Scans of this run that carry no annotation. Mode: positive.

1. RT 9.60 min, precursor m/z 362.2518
90.9760 / 43
122.9782 / 38
137.1308 / 48
151.1302 / 47
158.9667 / 100
226.9533 / 45
230.0553 / 34
244.1657 / 42
268.3000 / 31
304.2027 / 33
345.2039 / 36

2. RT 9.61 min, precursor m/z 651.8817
111.0406 / 19
158.9693 / 17
174.9505 / 14
200.9529 / 27
221.0858 / 19
226.9506 / 100
242.9364 / 14
243.9447 / 21
263.1839 / 15
276.1079 / 18
315.9596 / 14
336.9150 / 14
362.9323 / 14
395.8999 / 14
403.9472 / 15
407.2739 / 13
447.9383 / 13
452.5115 / 16
511.7967 / 14
523.2827 / 17
538.8017 / 16
649.4212 / 13

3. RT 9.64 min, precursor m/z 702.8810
158.9636 / 30
159.9758 / 10
216.9379 / 11
226.9519 / 100
233.9081 / 11
294.9396 / 26
320.8605 / 11
362.9281 / 41
366.8958 / 12
376.2136 / 13
389.2404 / 11
429.2056 / 9
430.9100 / 14
452.5119 / 11
462.8706 / 10
476.8819 / 10
498.8904 / 9
499.3084 / 10
500.9106 / 10
570.8773 / 10
638.8553 / 10
677.8328 / 11

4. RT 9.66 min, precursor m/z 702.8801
179.0681 / 10
226.9520 / 100
279.0961 / 7
294.9386 / 17
331.9709 / 7
338.9255 / 7
360.0366 / 9
362.9251 / 16
382.0655 / 7
388.8524 / 8
400.2209 / 8
430.9177 / 18
431.2331 / 8
431.9070 / 7
498.8601 / 7
515.8941 / 7
524.8876 / 7
547.3737 / 7
644.4166 / 7
699.4229 / 8
700.5444 / 7
700.6761 / 7

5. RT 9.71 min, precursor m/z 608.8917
158.9595 / 8
173.0123 / 11
175.9549 / 9
184.8843 / 12
193.0804 / 10
195.0933 / 10
200.9516 / 100
207.0975 / 9
218.1207 / 9
226.9491 / 14
244.9893 / 9
249.2000 / 10
265.9529 / 11
265.9589 / 9
281.2193 / 9
310.9266 / 8
336.0347 / 10
336.9347 / 12
362.9285 / 8
394.8690 / 8
422.8485 / 10
517.4916 / 9

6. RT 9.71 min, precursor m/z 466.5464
107.9642 / 62
144.9287 / 71
152.1587 / 55
158.9686 / 78
167.0311 / 47
174.9601 / 87
175.9513 / 46
196.0981 / 71
207.2035 / 50
214.2466 / 53
215.2527 / 46
219.1300 / 41
226.9529 / 60
242.2805 / 100
257.1064 / 49
269.8722 / 60
310.9301 / 60
375.8679 / 59
385.1810 / 68
462.4697 / 49
464.2947 / 65
464.5114 / 54

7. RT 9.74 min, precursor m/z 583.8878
106.9620 / 17
107.9693 / 19
158.9616 / 24
175.9547 / 30
176.0656 / 21
177.0890 / 18
216.9182 / 16
226.9499 / 100
242.9356 / 19
243.9434 / 18
244.9810 / 16
265.9449 / 16
283.2767 / 16
314.8425 / 21
336.9342 / 17
373.3850 / 16
379.2376 / 18
385.1671 / 23
493.3885 / 18
555.2691 / 16
581.3310 / 19
582.2734 / 19

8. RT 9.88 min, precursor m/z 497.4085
90.9756 / 14
126.1098 / 9
136.1213 / 9
146.9321 / 9
151.0446 / 8
158.9649 / 100
159.9672 / 10
226.9545 / 80
227.9562 / 9
232.9259 / 9
246.8819 / 10
273.8935 / 10
274.8033 / 7
318.7996 / 8
325.0663 / 11
357.1341 / 10
415.2083 / 8
415.8087 / 9
455.3204 / 9
456.3213 / 8
494.6010 / 9
495.3847 / 8

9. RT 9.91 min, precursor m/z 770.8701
129.9898 / 11
158.9647 / 19
184.0768 / 15
193.0895 / 10
216.9252 / 12
226.9515 / 100
227.9536 / 24
279.1517 / 14
294.9413 / 31
361.3961 / 13
362.9256 / 78
363.9202 / 15
413.2762 / 12
430.9175 / 53
447.9210 / 13
452.9134 / 12
456.3123 / 13
466.5464 / 12
498.8982 / 16
566.8892 / 20
615.8211 / 10
621.8958 / 11

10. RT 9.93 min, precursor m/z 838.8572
158.9627 / 34
216.9474 / 19
226.9503 / 89
226.9822 / 21
270.9859 / 16
294.9393 / 29
336.9282 / 17
362.9226 / 67
363.9200 / 25
379.9236 / 19
380.9717 / 20
403.2748 / 17
430.9162 / 100
431.9217 / 17
457.2562 / 20
484.8582 / 16
497.3790 / 19
498.8988 / 37
524.8307 / 15
566.8904 / 25
576.4241 / 17
622.4215 / 16

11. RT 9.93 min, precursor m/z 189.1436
108.0824 / 4
109.0155 / 4
119.0744 / 17
134.0959 / 100
135.0975 / 18
146.0983 / 8
148.1128 / 14
149.1191 / 74
150.1229 / 14
159.0880 / 14
160.1113 / 11
162.1095 / 9
173.1045 / 13
174.1301 / 9
187.1323 / 15

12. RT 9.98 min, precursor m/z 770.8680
158.9634 / 15
184.0711 / 14
199.0497 / 9
226.9508 / 100
227.9615 / 7
242.9227 / 7
265.9639 / 8
272.0743 / 7
294.9384 / 28
334.2721 / 9
336.9299 / 9
362.9241 / 43
394.8660 / 8
427.1368 / 9
430.9027 / 35
431.9130 / 11
437.2233 / 7
441.9717 / 7
482.3499 / 10
493.3344 / 7
498.9030 / 10
567.8929 / 10

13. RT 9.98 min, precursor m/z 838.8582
158.9617 / 33
200.9580 / 11
226.8241 / 18
226.9495 / 100
266.9612 / 14
270.9725 / 12
294.9387 / 42
342.1445 / 16
362.9276 / 78
420.2507 / 11
430.9149 / 98
430.9569 / 12
431.9158 / 12
432.9352 / 12
469.9261 / 12
498.9025 / 17
499.9115 / 13
521.1255 / 12
530.8748 / 12
566.8107 / 14
624.8511 / 11
634.8752 / 11

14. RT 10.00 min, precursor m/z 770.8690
159.9702 / 11
184.0684 / 23
226.9491 / 100
227.9637 / 18
229.9551 / 16
237.1111 / 10
294.9408 / 36
315.9057 / 10
359.1103 / 11
362.8612 / 13
362.9303 / 63
363.9405 / 12
379.1711 / 10
381.2744 / 11
421.9252 / 10
430.9100 / 54
447.9034 / 11
466.5242 / 10
498.9066 / 13
505.8428 / 11
514.9473 / 10
519.8771 / 10

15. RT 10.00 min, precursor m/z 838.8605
134.9994 / 8
158.9668 / 23
195.0688 / 10
201.9636 / 11
216.9237 / 8
226.9504 / 40
265.9654 / 10
291.1141 / 8
294.9363 / 17
362.9268 / 43
400.2309 / 10
423.2712 / 9
430.9154 / 100
431.9134 / 9
497.7426 / 9
498.8132 / 8
498.9044 / 35
653.0915 / 10
700.4830 / 9
787.6898 / 8
835.5712 / 14
836.5552 / 9

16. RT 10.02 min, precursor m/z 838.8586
90.9735 / 15
189.0345 / 13
226.9521 / 63
270.9814 / 13
277.1731 / 17
294.9383 / 22
362.9273 / 58
365.1888 / 14
380.2299 / 15
391.2363 / 13
420.8754 / 16
430.9166 / 100
431.0121 / 12
431.9239 / 13
480.2762 / 13
483.3735 / 13
486.3797 / 23
498.9035 / 20
502.8841 / 12
585.4464 / 13
651.8462 / 12
762.7999 / 15

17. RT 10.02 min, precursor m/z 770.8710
150.1235 / 10
158.9635 / 21
184.0739 / 10
226.9502 / 94
227.9586 / 10
294.9374 / 36
353.1838 / 10
362.9243 / 100
375.9461 / 12
381.2784 / 12
403.0388 / 13
405.9286 / 16
421.9049 / 10
430.9094 / 31
431.8950 / 11
431.9341 / 14
459.7701 / 10
485.3620 / 17
498.9018 / 21
520.8759 / 12
522.6261 / 13
543.5088 / 10

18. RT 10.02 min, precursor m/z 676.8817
129.0723 / 19
200.9503 / 33
213.1533 / 18
226.9505 / 65
265.9575 / 28
268.9404 / 19
319.1577 / 20
336.9257 / 100
362.9219 / 20
404.8147 / 20
404.9156 / 75
406.9156 / 20
407.9198 / 19
430.9253 / 19
447.7772 / 19
447.9052 / 26
472.9024 / 40
486.3665 / 19
515.9143 / 18
540.8833 / 30
609.0434 / 20
634.8505 / 20

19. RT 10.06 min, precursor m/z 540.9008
107.9666 / 16
134.9995 / 13
158.9650 / 15
164.1328 / 14
165.0903 / 15
197.9789 / 15
199.0950 / 12
200.9518 / 100
201.9497 / 11
226.8784 / 12
226.9515 / 23
265.8929 / 12
268.9488 / 12
283.1727 / 11
290.8904 / 13
293.1144 / 19
369.2278 / 17
374.2313 / 17
451.8846 / 18
479.3090 / 12
483.3652 / 12
538.3022 / 13

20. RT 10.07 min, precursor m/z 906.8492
188.9909 / 14
216.9243 / 13
226.9527 / 100
227.9498 / 11
228.9575 / 12
270.9794 / 11
294.9386 / 25
336.9231 / 11
350.9213 / 13
362.9231 / 21
363.9392 / 13
430.9132 / 81
489.2372 / 12
498.8999 / 23
532.8491 / 11
543.3562 / 11
566.8916 / 26
566.9036 / 34
627.9052 / 13
634.8593 / 11
635.8745 / 12
702.8086 / 12

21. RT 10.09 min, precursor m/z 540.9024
132.9888 / 15
135.0015 / 12
158.9617 / 22
184.8855 / 13
197.9543 / 10
200.9522 / 100
201.2552 / 11
226.9525 / 20
227.9566 / 11
252.8846 / 11
267.0535 / 10
268.9268 / 10
323.0497 / 10
325.1672 / 12
336.9283 / 19
363.2116 / 9
419.7346 / 9
485.3639 / 10
505.3169 / 9
510.3354 / 12
538.4193 / 11
539.3710 / 15

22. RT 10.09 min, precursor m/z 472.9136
129.9834 / 12
130.9837 / 13
132.9865 / 12
135.0003 / 25
142.9384 / 10
158.9617 / 24
164.9169 / 13
179.0707 / 14
200.9523 / 100
226.9479 / 13
264.1280 / 10
265.1381 / 12
265.9577 / 12
270.9762 / 10
292.9450 / 11
324.2169 / 13
361.2042 / 11
401.2325 / 10
407.1943 / 11
470.3424 / 10
471.1067 / 10
471.3931 / 11

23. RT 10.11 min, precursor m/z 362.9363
90.9759 / 60
111.0849 / 29
158.9662 / 100
160.9718 / 20
164.9400 / 30
175.0350 / 26
179.1373 / 23
216.0462 / 34
226.9525 / 52
227.1460 / 22
230.0573 / 35
231.0560 / 18
240.0601 / 36
241.0602 / 30
344.2181 / 20
345.2897 / 20

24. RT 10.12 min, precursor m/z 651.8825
106.9508 / 15
175.9552 / 12
226.9523 / 100
242.9301 / 21
243.9387 / 30
252.1068 / 15
257.0763 / 17
263.1974 / 15
294.9387 / 13
307.9496 / 17
310.8200 / 15
310.9183 / 15
378.9287 / 16
379.9437 / 15
380.9497 / 12
393.2915 / 15
411.9994 / 16
435.3216 / 12
464.5253 / 14
466.5606 / 15
649.3160 / 12
649.4579 / 13

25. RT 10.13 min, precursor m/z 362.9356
90.9748 / 42
149.1065 / 7
149.1235 / 22
150.1240 / 21
153.0521 / 26
158.9634 / 100
211.9556 / 15
226.9536 / 32
230.0555 / 17
231.0920 / 13
240.0536 / 19
242.0559 / 14
269.3020 / 19
303.1659 / 14
308.1763 / 25
361.1546 / 9
361.1887 / 16
361.2757 / 19

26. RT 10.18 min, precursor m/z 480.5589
121.0587 / 54
149.9552 / 55
185.1229 / 57
201.1470 / 88
256.3002 / 69
259.0700 / 61
301.1342 / 85
311.1274 / 60
328.8690 / 54
330.2527 / 49
339.1472 / 69
344.2201 / 88
345.1290 / 55
375.2632 / 78
378.2531 / 34
378.3320 / 37
397.2185 / 58
407.4494 / 57
419.2680 / 100
460.3717 / 63
478.3153 / 40
478.5399 / 79

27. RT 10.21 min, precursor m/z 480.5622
107.9648 / 62
163.0844 / 81
176.0632 / 69
177.0893 / 82
218.9193 / 75
228.2660 / 86
283.1198 / 62
307.1605 / 75
308.1449 / 54
309.1344 / 62
310.8688 / 62
363.1506 / 51
371.1653 / 42
373.2049 / 86
413.2563 / 57
439.3415 / 44
442.3082 / 49
465.2371 / 54
475.0844 / 46
477.3470 / 46
478.3540 / 100
478.5348 / 46

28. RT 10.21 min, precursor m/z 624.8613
90.9795 / 21
158.9621 / 32
197.1094 / 16
200.9526 / 51
209.0883 / 14
215.0993 / 17
216.9197 / 14
218.9222 / 17
226.9505 / 100
265.9619 / 14
269.9392 / 13
279.1589 / 15
282.8921 / 14
294.9374 / 15
310.9104 / 14
336.9342 / 14
338.9763 / 16
351.0824 / 15
370.8979 / 19
379.1027 / 18
529.2273 / 16
581.4343 / 17

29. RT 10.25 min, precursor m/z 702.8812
90.9778 / 7
158.9643 / 25
200.9593 / 5
226.9528 / 100
227.9550 / 14
277.1714 / 5
293.1057 / 6
294.9377 / 8
294.9826 / 5
336.9185 / 9
341.2160 / 6
362.8723 / 5
362.9268 / 36
363.9135 / 5
365.2138 / 6
368.8741 / 6
430.9151 / 7
493.2094 / 5
497.5104 / 6
507.1224 / 5
557.8914 / 6
565.4080 / 5

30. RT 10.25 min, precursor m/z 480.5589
106.9501 / 95
107.9630 / 67
139.1077 / 87
228.2696 / 86
230.9323 / 56
255.9388 / 86
270.3194 / 65
302.2665 / 89
340.7162 / 70
345.2607 / 70
350.9715 / 59
371.1617 / 100
391.1757 / 68
399.1909 / 57
404.2207 / 59
417.2805 / 76
417.3740 / 75
430.9981 / 51
436.3069 / 43
462.2127 / 46
478.0269 / 38
478.5231 / 90

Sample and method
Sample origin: Acropora yongei
Mass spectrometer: maXis
Extract: 70% methanol
Material: coral tissue extract
Method: C18 UPLC, positive ESI, maXis Q-TOF
Data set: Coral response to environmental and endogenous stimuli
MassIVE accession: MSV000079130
